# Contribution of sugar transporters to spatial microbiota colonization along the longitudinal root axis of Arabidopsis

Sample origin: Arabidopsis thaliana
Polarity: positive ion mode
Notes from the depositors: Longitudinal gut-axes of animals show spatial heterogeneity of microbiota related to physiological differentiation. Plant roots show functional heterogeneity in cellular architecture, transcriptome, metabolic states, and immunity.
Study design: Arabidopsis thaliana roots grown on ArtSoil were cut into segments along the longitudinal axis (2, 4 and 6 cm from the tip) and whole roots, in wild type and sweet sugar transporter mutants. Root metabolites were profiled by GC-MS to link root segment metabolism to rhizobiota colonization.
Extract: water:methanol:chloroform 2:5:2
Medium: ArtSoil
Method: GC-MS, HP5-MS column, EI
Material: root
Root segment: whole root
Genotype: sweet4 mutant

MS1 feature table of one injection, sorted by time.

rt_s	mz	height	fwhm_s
1012	111.1	3.5e3	2
1012	201.1	3.2e3	2
1012	163.1	3.0e3	2
1012	138.1	2.8e3	2
1012	187.1	2.5e3	2
1012	409.1	2.4e3	1
1012	177.0	2.2e3	2
1012	262.2	1.3e4	2
1012	136.1	4.9e3	2
1012	139.1	3.7e3	2
1012	146.1	2.4e3	6
1013	84.0	4.3e3	6
1014	117.0	1.9e4	6
1014	339.3	1.8e4	2
1014	129.0	1.7e4	6
1014	132.0	4.9e3	6
1014	199.1	4.0e3	4
1014	222.2	3.9e3	2
1014	264.2	3.5e3	2
1014	180.1	2.6e3	2
1014	145.0	8.2e3	6
1014	98.0	4.3e3	6
1014	185.1	3.9e3	4
1014	243.1	3.1e3	3
1014	257.0	3.0e3	3
1014	314.3	2.0e4	2
1014	160.1	2.9e3	2
1015	262.2	4.1e3	2
1015	130.0	3.4e3	8
1015	337.2	6.5e3	2
1015	150.1	4.7e3	2
1015	164.1	2.9e3	2
1015	95.1	1.7e4	2
1015	93.1	1.2e4	2
1015	108.1	1.1e4	2
1015	80.1	8.6e3	2
1015	121.1	8.1e3	2
1015	91.1	7.5e3	2
1015	135.1	7.3e3	2
1015	94.1	7.3e3	2
1015	105.0	5.0e3	2
1015	122.1	4.8e3	2
1015	136.1	4.3e3	2
1015	163.1	3.9e3	2
1015	175.1	2.8e3	2
1015	116.0	2.8e3	7
1015	161.1	2.3e3	2
1015	107.1	7.6e3	2
1015	335.2	7.5e3	2
1015	119.0	4.0e3	3
1015	173.1	3.9e3	2
1015	350.2	2.5e3	1
1015	299.0	3.3e3	2
1016	357.1	3.6e3	2
1016	101.0	3.5e3	3
1016	339.3	1.4e4	2
1018	170.0	2.3e3	3
1018	262.1	6.9e3	2
1018	337.2	5.6e3	2
1018	202.1	2.7e3	2
1018	89.0	2.4e3	5
1018	217.1	1.8e4	2
1018	103.0	8.4e3	2
1018	365.1	4.0e3	2
1018	277.1	2.7e3	2
1018	219.0	2.6e3	3
1018	172.0	2.5e3	2
1018	306.1	2.2e3	2
1018	364.2	6.8e3	2
1018	394.2	6.2e3	2
1018	189.0	5.0e3	2
1018	305.1	4.6e3	2
1018	393.2	4.3e3	2
1018	395.2	3.4e3	2
1018	221.1	3.3e3	3
1018	263.1	2.2e3	3
1020	372.2	4.3e3	2
1023	111.1	2.0e4	2
1023	134.0	2.0e4	2
1023	71.1	2.0e4	2
1023	99.1	1.2e4	2
1023	89.0	1.2e4	2
1023	188.1	1.2e4	2
1023	70.1	1.1e4	2
1023	112.1	1.0e4	2
1023	135.1	9.6e3	2
1023	173.1	8.6e3	2
1023	199.1	8.3e3	2
1023	93.1	8.1e3	2
1023	96.1	7.3e3	2
1023	154.1	7.2e3	2
1023	174.1	6.9e3	2
1023	157.0	6.9e3	2
1023	311.2	6.8e3	2
1023	213.1	6.8e3	2
1023	125.1	6.6e3	2
1023	68.1	6.5e3	1
1023	115.0	6.4e3	2
1023	101.0	6.3e3	2
1023	82.1	6.3e3	2
